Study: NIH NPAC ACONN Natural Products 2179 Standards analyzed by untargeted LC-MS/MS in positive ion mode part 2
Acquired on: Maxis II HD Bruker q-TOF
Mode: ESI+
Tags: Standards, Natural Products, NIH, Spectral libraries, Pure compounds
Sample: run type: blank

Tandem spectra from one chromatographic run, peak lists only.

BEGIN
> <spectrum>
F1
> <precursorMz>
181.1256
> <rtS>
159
# 质荷比,相对强度
79.023,120
95.008,999
103.005,89
110.102,100
115.964,63
116.009,87
117.015,74
123.080,123
138.959,70
143.988,207
150.968,54
152.950,56
152.988,153
155.030,102
159.008,82
168.981,238
170.968,151
176.008,97
END

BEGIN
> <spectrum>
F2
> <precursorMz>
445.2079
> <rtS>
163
# 质荷比,相对强度
178.974,51
196.987,110
199.005,222
200.007,46
215.000,641
215.998,70
217.012,136
229.010,49
230.994,180
241.000,56
259.009,890
260.008,53
275.003,170
283.094,43
343.102,719
344.101,158
359.093,52
427.194,999
428.198,208
429.198,49
END

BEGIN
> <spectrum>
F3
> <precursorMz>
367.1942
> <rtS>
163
# 质荷比,相对强度
162.984,67
178.978,103
196.990,85
199.004,582
200.001,60
200.988,50
214.998,999
215.998,101
217.013,133
230.994,195
233.009,166
283.096,417
299.093,106
367.193,47
END

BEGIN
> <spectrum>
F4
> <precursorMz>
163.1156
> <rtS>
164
# 质荷比,相对强度
77.040,223
79.016,379
80.931,46
80.994,107
84.950,112
86.002,139
94.982,82
95.009,999
96.010,162
97.009,60
97.031,84
101.039,63
103.001,129
113.002,108
116.968,61
118.079,81
118.950,61
120.979,150
132.962,69
134.981,54
138.994,47
155.038,55
END

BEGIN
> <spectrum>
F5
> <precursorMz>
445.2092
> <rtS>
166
# 质荷比,相对强度
196.988,75
199.005,154
214.997,625
230.994,186
233.001,132
240.998,49
259.006,849
260.007,137
260.994,74
275.003,89
283.096,86
319.965,41
343.102,747
344.096,111
345.085,40
409.185,65
427.196,999
428.198,219
429.179,71
END

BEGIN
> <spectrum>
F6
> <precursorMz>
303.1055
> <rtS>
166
# 质荷比,相对强度
79.013,77
116.004,109
117.006,67
155.026,120
157.015,70
166.944,133
173.006,126
174.999,413
183.016,74
184.956,185
193.012,255
200.974,72
200.992,87
202.968,194
203.967,75
212.953,255
219.012,999
220.009,101
235.006,123
255.096,79
255.976,68
303.104,660
END

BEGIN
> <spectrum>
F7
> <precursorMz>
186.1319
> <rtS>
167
# 质荷比,相对强度
75.025,43
77.004,60
79.020,999
95.016,125
97.032,194
113.026,65
163.115,61
END

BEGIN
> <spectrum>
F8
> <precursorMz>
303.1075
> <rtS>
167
# 质荷比,相对强度
79.023,264
94.043,88
112.050,82
139.003,97
152.979,101
156.994,186
159.009,89
166.948,392
168.955,141
173.006,248
175.001,684
184.957,715
186.992,124
193.013,484
202.968,358
204.948,180
212.952,461
217.948,87
219.010,999
220.990,148
235.004,196
303.107,876
END

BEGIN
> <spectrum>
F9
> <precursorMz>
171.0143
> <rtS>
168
# 质荷比,相对强度
78.998,67
93.043,86
95.001,64
95.016,43
97.008,128
99.001,90
104.987,57
108.964,66
120.956,36
122.987,69
124.933,30
137.042,31
153.002,177
154.971,56
157.003,50
160.991,52
171.016,999
END

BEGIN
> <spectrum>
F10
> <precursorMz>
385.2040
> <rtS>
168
# 质荷比,相对强度
196.988,95
199.004,505
214.999,999
216.004,144
216.995,80
217.016,112
230.993,179
233.007,91
283.098,496
299.091,58
367.193,370
385.204,81
END

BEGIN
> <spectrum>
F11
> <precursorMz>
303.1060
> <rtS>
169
# 质荷比,相对强度
79.022,622
102.972,117
124.965,136
138.988,100
155.022,144
156.992,225
166.948,268
173.010,154
175.001,665
184.959,557
186.964,180
193.013,321
194.942,120
201.007,92
202.965,296
203.965,126
204.949,89
212.952,373
216.991,95
219.010,999
234.998,299
303.103,875
END

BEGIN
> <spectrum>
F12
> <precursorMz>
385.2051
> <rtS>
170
# 质荷比,相对强度
162.982,72
178.978,92
180.993,57
196.988,82
198.980,51
199.005,236
200.000,74
214.999,999
215.990,101
217.016,127
230.993,192
231.996,46
233.007,209
283.098,512
284.101,58
299.092,72
301.108,61
367.115,48
367.191,270
368.192,63
END

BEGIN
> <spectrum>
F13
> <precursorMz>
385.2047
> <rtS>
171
# 质荷比,相对强度
178.980,79
196.986,86
197.988,46
199.005,405
214.998,999
216.005,53
217.012,77
230.993,164
233.010,77
283.097,323
284.098,40
285.078,46
299.090,121
367.193,329
368.182,46
END

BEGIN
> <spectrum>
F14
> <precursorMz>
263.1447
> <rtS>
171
# 质荷比,相对强度
79.018,182
102.003,174
116.006,373
123.000,162
124.003,259
125.012,446
132.004,149
132.962,254
133.008,354
134.002,152
136.958,145
150.976,237
152.998,185
154.968,178
157.013,306
158.054,999
171.008,451
172.983,291
173.008,538
186.995,439
190.991,192
200.104,283
END

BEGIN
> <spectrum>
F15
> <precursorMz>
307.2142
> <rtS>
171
# 质荷比,相对强度
121.015,51
137.009,115
153.004,150
155.020,386
156.999,112
171.015,999
172.015,96
172.993,42
223.120,106
239.115,91
307.212,53
END

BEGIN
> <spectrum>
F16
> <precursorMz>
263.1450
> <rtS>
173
# 质荷比,相对强度
93.036,182
116.006,418
124.003,999
125.012,784
133.008,425
134.977,136
141.006,183
152.994,181
154.968,232
155.000,175
157.010,407
158.054,607
167.057,253
168.988,370
171.013,453
172.982,246
173.007,603
186.998,529
200.103,298
202.969,172
203.029,160
205.007,230
END

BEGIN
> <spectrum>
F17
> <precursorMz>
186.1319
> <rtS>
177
# 质荷比,相对强度
76.971,65
77.003,45
77.041,71
79.021,999
95.016,123
95.033,51
96.997,54
97.030,140
99.001,108
113.027,153
115.008,47
118.026,51
124.999,45
143.018,81
143.982,48
163.115,130
END

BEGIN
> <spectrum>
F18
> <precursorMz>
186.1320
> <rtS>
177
# 质荷比,相对强度
72.049,44
77.006,123
79.019,999
80.016,86
80.992,75
93.036,64
95.019,80
97.008,113
97.033,422
98.973,56
99.058,47
115.017,53
115.060,46
117.020,69
117.074,50
117.940,60
119.975,42
136.954,53
138.829,86
142.948,40
157.022,60
163.115,217
END

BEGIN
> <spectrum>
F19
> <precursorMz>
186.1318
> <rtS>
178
# 质荷比,相对强度
77.037,61
78.984,53
79.020,999
80.027,51
93.035,68
95.014,332
96.996,56
97.033,237
115.057,61
117.075,100
121.068,145
126.927,55
131.059,60
133.067,69
139.993,55
142.951,43
145.978,40
147.033,53
155.022,51
163.115,72
181.127,48
END

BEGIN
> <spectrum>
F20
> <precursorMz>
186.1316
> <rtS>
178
# 质荷比,相对强度
75.026,59
77.005,92
78.993,50
79.020,999
95.017,106
97.032,139
99.004,65
113.026,52
159.010,64
163.118,66
END

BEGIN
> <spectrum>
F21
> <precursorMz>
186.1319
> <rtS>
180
# 质荷比,相对强度
77.006,67
77.039,78
78.971,52
79.020,999
80.999,130
91.059,75
95.044,46
97.031,93
111.053,70
115.010,45
117.076,41
127.097,54
127.989,45
143.982,60
145.108,70
151.030,59
159.008,94
163.117,140
176.995,47
END

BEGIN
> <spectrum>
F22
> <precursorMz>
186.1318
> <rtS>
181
# 质荷比,相对强度
76.028,78
79.021,999
79.057,91
84.939,47
92.016,41
92.059,43
93.038,43
95.015,53
95.034,52
97.031,127
99.000,55
118.939,52
127.990,47
131.056,42
140.003,52
145.096,41
147.979,74
149.064,44
159.006,46
160.045,56
163.116,105
END

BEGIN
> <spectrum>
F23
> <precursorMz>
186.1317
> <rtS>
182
# 质荷比,相对强度
75.028,74
77.041,62
78.034,80
79.019,999
80.027,45
80.999,42
93.035,62
95.018,274
96.016,66
96.994,81
97.033,111
98.033,41
99.002,44
102.036,83
111.046,62
113.007,67
140.003,61
143.986,87
158.955,48
163.113,188
END

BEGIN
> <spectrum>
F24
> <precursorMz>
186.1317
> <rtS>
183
# 质荷比,相对强度
75.023,72
76.989,59
77.044,74
79.019,999
94.035,66
94.985,54
95.018,94
97.035,143
97.983,73
108.913,95
113.028,46
115.009,75
118.970,87
118.988,72
126.925,46
133.069,48
140.121,63
143.989,190
157.102,128
161.100,51
163.112,101
181.127,51
END

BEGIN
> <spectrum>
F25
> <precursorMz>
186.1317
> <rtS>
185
# 质荷比,相对强度
77.005,74
79.019,999
80.023,143
89.898,86
91.060,180
93.038,220
97.010,213
97.032,495
113.029,220
115.004,67
117.020,70
127.004,101
145.108,80
152.930,63
154.944,102
163.115,245
173.004,74
176.991,171
179.004,79
181.131,68
181.950,112
183.038,152
END

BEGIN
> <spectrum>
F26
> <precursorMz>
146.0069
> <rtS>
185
# 质荷比,相对强度
86.001,277
95.008,805
95.999,999
97.009,126
104.013,222
107.991,272
115.018,186
122.979,267
141.039,123
END

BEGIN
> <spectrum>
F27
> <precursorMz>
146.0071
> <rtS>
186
# 质荷比,相对强度
70.957,200
86.994,294
94.989,177
95.007,427
96.000,999
97.008,446
99.005,119
104.017,571
117.069,103
124.021,122
128.048,147
END

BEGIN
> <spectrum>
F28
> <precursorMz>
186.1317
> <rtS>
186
# 质荷比,相对强度
75.026,176
76.032,78
77.001,55
79.021,999
79.095,102
95.014,147
97.030,185
105.039,108
115.018,74
115.060,119
115.944,87
121.032,133
122.061,70
136.950,72
143.986,62
155.020,68
159.011,106
162.001,122
183.066,48
END

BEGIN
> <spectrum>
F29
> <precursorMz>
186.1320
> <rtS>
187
# 质荷比,相对强度
73.936,97
77.006,66
79.021,999
81.000,89
85.035,90
90.898,97
93.039,108
95.017,137
96.995,190
135.057,74
139.029,116
143.966,90
155.079,69
163.113,185
168.919,84
168.950,69
END

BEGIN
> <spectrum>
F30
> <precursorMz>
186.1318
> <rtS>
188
# 质荷比,相对强度
75.022,87
78.995,64
79.019,999
80.997,148
88.939,86
93.038,62
95.016,94
97.013,68
97.031,209
108.914,92
108.956,60
135.090,57
142.949,50
144.936,72
145.106,48
155.022,49
158.012,70
163.009,58
163.115,257
171.907,95
181.952,51
END

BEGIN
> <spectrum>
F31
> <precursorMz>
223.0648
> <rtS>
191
# 质荷比,相对强度
73.045,311
79.019,154
91.057,357
109.069,284
111.051,237
133.006,172
134.981,215
144.989,160
150.982,138
155.020,670
156.996,461
169.037,769
171.014,250
180.984,196
194.998,305
196.976,473
207.035,378
207.979,146
209.013,999
210.019,336
214.984,450
217.006,183
END

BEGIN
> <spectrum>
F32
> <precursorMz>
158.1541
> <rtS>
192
# 质荷比,相对强度
74.013,116
78.992,301
79.021,271
80.021,249
80.992,142
86.006,148
88.910,92
95.006,636
95.999,540
97.007,999
102.955,82
104.013,371
105.016,230
106.009,171
106.993,186
107.043,48
116.972,80
125.002,383
142.075,64
158.154,842
END

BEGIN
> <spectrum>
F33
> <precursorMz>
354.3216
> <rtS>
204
# 质荷比,相对强度
79.018,999
95.015,321
101.044,70
102.038,102
113.031,127
115.055,140
117.072,124
118.068,78
121.007,63
131.089,126
135.096,100
141.111,64
147.084,147
152.963,56
157.015,69
167.050,63
173.141,68
204.979,67
221.057,64
312.121,66
313.290,293
331.287,131
END

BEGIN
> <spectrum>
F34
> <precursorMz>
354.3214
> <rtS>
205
# 质荷比,相对强度
75.026,285
77.005,304
79.020,999
80.019,80
83.080,96
91.056,112
94.999,83
95.016,310
96.015,83
97.031,246
97.094,87
113.040,86
127.057,123
136.974,122
149.075,83
149.102,147
169.198,151
234.997,105
295.285,151
313.295,458
314.292,118
331.303,391
END

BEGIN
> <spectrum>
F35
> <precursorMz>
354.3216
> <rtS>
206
# 质荷比,相对强度
75.024,87
77.006,112
79.019,999
93.040,147
95.017,527
97.031,285
98.987,80
99.061,84
103.060,81
113.028,175
113.079,88
129.038,129
131.090,192
147.084,171
147.118,81
183.166,82
222.045,126
313.291,114
314.299,103
331.304,295
349.307,92
354.323,101
END

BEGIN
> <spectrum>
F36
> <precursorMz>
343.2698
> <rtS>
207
# 质荷比,相对强度
70.055,79
71.049,80
77.003,247
95.016,999
96.017,113
105.032,229
113.027,460
117.036,86
131.051,84
149.062,99
149.132,78
159.086,80
163.082,79
171.082,76
240.240,82
259.172,144
273.190,96
283.953,88
307.250,174
325.258,688
325.359,113
326.264,76
END

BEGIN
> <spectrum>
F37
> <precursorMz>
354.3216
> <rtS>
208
# 质荷比,相对强度
75.024,173
77.039,66
79.021,999
85.046,163
93.036,146
95.014,261
98.059,95
106.032,82
117.077,89
135.085,194
145.108,145
147.085,96
153.093,65
167.057,98
186.926,64
205.000,103
239.865,74
245.238,90
295.280,129
311.953,75
313.293,144
331.302,374
END

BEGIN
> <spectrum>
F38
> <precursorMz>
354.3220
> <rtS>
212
# 质荷比,相对强度
75.025,120
77.005,96
77.032,119
79.020,999
80.021,115
95.016,500
97.031,228
97.047,90
101.045,65
103.058,105
117.073,326
135.084,122
145.100,89
147.089,175
153.096,67
262.865,79
285.255,78
295.280,67
313.291,539
331.306,416
332.308,122
354.324,66
END

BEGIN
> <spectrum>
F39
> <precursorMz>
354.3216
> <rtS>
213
# 质荷比,相对强度
77.005,314
78.041,107
79.019,990
84.960,113
93.038,498
95.016,560
97.030,470
97.046,192
103.055,135
111.063,140
113.026,168
117.074,999
129.074,139
131.089,211
135.084,139
154.076,110
209.234,137
245.229,139
295.281,134
313.287,154
331.305,690
341.989,128
END

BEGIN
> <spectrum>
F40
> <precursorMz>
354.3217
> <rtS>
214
# 质荷比,相对强度
77.005,95
77.038,95
79.020,999
80.998,190
93.036,384
93.071,94
95.016,480
97.032,266
99.063,191
113.027,128
117.074,448
119.091,100
121.068,100
131.090,165
157.032,75
225.262,90
247.053,70
279.240,72
313.292,592
331.302,316
332.309,138
349.316,80
END

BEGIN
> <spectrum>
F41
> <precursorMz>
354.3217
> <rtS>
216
# 质荷比,相对强度
77.004,108
79.021,999
93.037,166
95.016,532
97.032,459
99.066,75
107.052,92
111.048,102
111.061,85
113.021,82
117.073,227
121.070,121
131.089,242
147.083,146
172.993,75
186.996,77
225.151,75
295.115,89
313.292,339
331.303,287
349.314,152
354.322,136
END

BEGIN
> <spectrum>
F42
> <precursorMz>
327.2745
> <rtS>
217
# 质荷比,相对强度
77.005,589
79.020,174
94.973,113
95.017,999
95.053,108
96.994,144
101.039,71
102.082,68
105.072,87
109.104,69
113.026,486
123.119,88
135.114,66
145.050,75
147.117,76
168.997,72
171.017,66
177.093,80
187.004,132
309.177,70
309.256,81
327.271,442
END

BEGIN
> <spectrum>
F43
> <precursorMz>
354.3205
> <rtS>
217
# 质荷比,相对强度
75.025,133
77.005,143
79.019,999
80.019,76
91.055,86
93.037,94
95.016,645
97.032,82
97.047,87
103.058,123
115.057,180
117.070,336
127.097,91
135.085,126
147.082,171
163.115,65
167.053,61
245.230,62
313.291,266
314.293,108
331.299,336
337.223,62
END

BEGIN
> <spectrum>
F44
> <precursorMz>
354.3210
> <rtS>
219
# 质荷比,相对强度
75.027,165
77.004,106
77.039,146
79.020,999
93.030,146
95.014,339
97.041,112
99.062,274
117.075,378
131.088,227
145.106,155
147.085,298
149.105,154
161.098,124
167.059,125
255.955,102
295.280,136
313.293,514
314.300,153
331.302,345
332.307,246
349.305,108
END

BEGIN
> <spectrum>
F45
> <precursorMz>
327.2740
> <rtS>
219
# 质荷比,相对强度
75.027,43
77.005,323
77.039,59
79.020,125
93.032,94
93.061,54
95.016,999
107.054,42
113.026,111
115.047,50
120.019,62
141.004,81
151.076,45
161.104,80
187.130,82
195.151,45
206.934,43
219.202,44
284.965,62
288.945,46
327.274,238
END

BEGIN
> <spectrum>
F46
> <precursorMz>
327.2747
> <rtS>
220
# 质荷比,相对强度
77.005,330
77.039,56
78.986,81
79.007,73
95.015,999
96.013,55
96.081,47
97.031,79
113.027,173
117.038,106
131.038,46
143.055,58
144.941,95
145.100,47
148.051,53
186.223,64
197.193,49
250.058,59
279.926,67
304.116,66
309.247,95
327.271,504
END

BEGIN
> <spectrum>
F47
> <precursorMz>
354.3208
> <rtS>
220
# 质荷比,相对强度
73.047,140
77.002,245
79.021,999
85.045,209
93.036,391
94.997,112
95.017,374
96.994,221
97.028,309
116.060,193
117.072,340
131.089,273
145.102,129
149.103,153
213.144,151
271.243,128
295.284,258
313.293,796
314.296,186
331.305,853
332.300,132
349.310,251
END

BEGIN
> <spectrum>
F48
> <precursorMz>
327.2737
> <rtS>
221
# 质荷比,相对强度
75.025,61
77.004,157
77.035,85
79.019,102
81.068,66
95.016,999
96.019,79
97.066,72
113.029,328
114.029,70
117.075,79
130.079,127
138.082,87
161.092,75
182.977,80
183.116,56
197.133,66
207.048,79
248.929,56
299.245,64
309.264,57
327.270,665
END

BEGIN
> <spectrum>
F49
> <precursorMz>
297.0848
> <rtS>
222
# 质荷比,相对强度
73.045,71
91.056,171
169.039,48
209.012,57
223.030,166
225.045,700
226.049,160
227.023,317
229.005,192
238.963,57
245.040,70
247.018,72
248.997,93
265.021,137
267.001,999
267.997,92
269.000,78
279.234,45
281.050,136
283.030,771
284.029,123
285.032,82
END

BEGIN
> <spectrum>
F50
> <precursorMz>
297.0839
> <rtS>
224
# 质荷比,相对强度
79.020,142
91.059,142
109.069,148
135.101,145
164.104,140
167.059,219
169.160,113
178.009,205
178.960,138
211.203,114
225.018,177
225.046,621
227.025,630
229.015,213
247.020,216
248.986,206
266.998,999
279.242,125
282.997,168
283.032,483
284.012,127
284.046,240
END

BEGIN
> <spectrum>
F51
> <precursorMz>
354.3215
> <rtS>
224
# 质荷比,相对强度
75.024,196
77.005,205
77.039,94
79.020,999
93.036,238
95.016,405
97.029,277
99.064,106
102.041,134
107.053,73
111.045,64
113.027,162
115.056,109
117.074,530
129.074,70
131.088,188
132.100,83
147.084,126
149.105,70
295.281,157
313.292,159
331.301,315
END

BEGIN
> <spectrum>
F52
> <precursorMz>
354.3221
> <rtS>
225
# 质荷比,相对强度
75.021,126
77.003,145
79.020,999
93.036,270
95.015,345
97.034,209
99.069,67
103.054,75
113.028,141
115.058,76
117.074,375
131.085,111
147.083,127
199.007,87
222.053,100
285.257,79
295.282,71
313.293,356
314.303,66
331.307,153
332.292,81
349.312,74
END

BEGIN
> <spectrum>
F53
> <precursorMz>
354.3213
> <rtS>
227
# 质荷比,相对强度
77.005,165
79.020,999
80.022,69
93.037,141
95.018,363
97.030,252
99.062,76
111.047,116
113.026,120
117.073,291
121.067,75
127.094,65
131.092,91
135.082,90
147.082,163
149.101,105
295.286,233
301.256,67
313.294,360
331.304,343
332.305,107
354.323,82
END

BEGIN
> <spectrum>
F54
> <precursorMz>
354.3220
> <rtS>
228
# 质荷比,相对强度
75.027,75
77.004,252
77.040,175
79.020,999
80.023,84
93.038,137
95.017,292
95.050,93
97.033,151
99.064,129
117.073,100
129.069,78
131.089,177
141.109,74
145.098,73
147.081,84
149.064,72
257.231,104
295.285,144
313.292,608
314.286,112
331.307,461
END

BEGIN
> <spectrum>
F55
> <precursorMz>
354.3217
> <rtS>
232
# 质荷比,相对强度
71.033,107
75.025,197
77.041,113
79.020,999
93.036,367
95.016,373
97.032,300
99.064,195
103.057,187
113.026,91
115.057,120
117.073,426
121.070,100
131.090,250
135.083,108
245.233,97
295.280,147
313.292,692
314.298,95
331.303,795
332.306,244
349.312,98
END

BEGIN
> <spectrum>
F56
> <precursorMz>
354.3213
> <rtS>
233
# 质荷比,相对强度
75.025,209
77.005,184
79.020,999
91.058,98
93.036,268
95.016,310
97.034,269
99.063,190
103.057,97
115.059,95
117.072,354
118.074,95
131.090,273
135.084,142
147.084,197
149.098,143
295.280,144
313.294,642
314.297,132
331.305,651
332.307,102
349.315,145
END

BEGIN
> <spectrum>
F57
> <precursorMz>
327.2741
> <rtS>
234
# 质荷比,相对强度
77.004,332
79.020,252
81.065,44
95.016,999
95.087,43
96.018,155
98.980,69
113.027,328
133.064,41
137.133,56
149.091,89
153.050,40
155.018,44
187.116,76
291.249,45
302.918,40
309.261,113
317.251,59
327.271,549
END

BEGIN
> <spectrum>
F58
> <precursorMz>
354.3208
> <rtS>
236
# 质荷比,相对强度
75.021,60
77.004,198
79.020,999
81.000,73
83.081,63
93.037,158
95.016,438
97.032,221
99.062,60
103.058,86
113.025,97
115.058,95
117.072,283
131.089,80
135.085,111
143.091,53
145.107,88
147.084,76
295.286,96
313.292,376
331.303,339
332.300,80
END

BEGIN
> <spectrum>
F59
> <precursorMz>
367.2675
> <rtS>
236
# 质荷比,相对强度
95.019,64
129.915,38
135.070,56
141.053,45
174.989,48
179.020,54
187.005,59
199.014,48
203.147,39
214.981,36
228.945,37
244.980,52
248.009,47
250.901,58
259.102,71
265.125,50
269.283,43
280.941,100
281.170,56
311.946,40
327.107,65
367.264,999
END

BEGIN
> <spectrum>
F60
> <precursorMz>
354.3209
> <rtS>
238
# 质荷比,相对强度
75.025,75
79.020,999
80.021,81
93.038,305
95.016,319
97.031,215
99.062,235
103.057,107
113.029,172
115.056,74
117.075,477
127.094,89
131.090,245
135.085,85
145.107,83
147.084,149
163.117,90
295.286,132
313.290,445
314.295,94
331.302,533
332.304,128
END

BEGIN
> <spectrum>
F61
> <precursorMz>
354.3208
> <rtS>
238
# 质荷比,相对强度
75.014,86
75.027,138
77.004,143
77.040,89
79.020,999
80.021,120
95.017,537
97.031,259
99.063,112
113.078,123
117.073,287
131.089,392
135.084,198
147.082,145
163.118,80
245.229,134
295.280,127
301.256,87
313.294,430
314.296,86
331.304,661
349.315,153
END

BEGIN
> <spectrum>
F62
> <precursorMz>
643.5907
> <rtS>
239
# 质荷比,相对强度
137.009,72
153.006,108
155.021,255
171.015,999
172.015,109
173.012,48
391.309,277
392.308,97
643.593,410
END

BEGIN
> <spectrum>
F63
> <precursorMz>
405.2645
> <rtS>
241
# 质荷比,相对强度
77.005,20
95.018,49
97.047,22
114.019,17
114.930,29
153.007,18
170.998,26
171.015,39
171.062,21
173.012,30
202.959,18
210.075,17
225.046,19
228.130,21
267.232,34
293.140,40
317.947,30
327.273,133
328.277,26
361.251,28
389.209,20
405.264,999
END
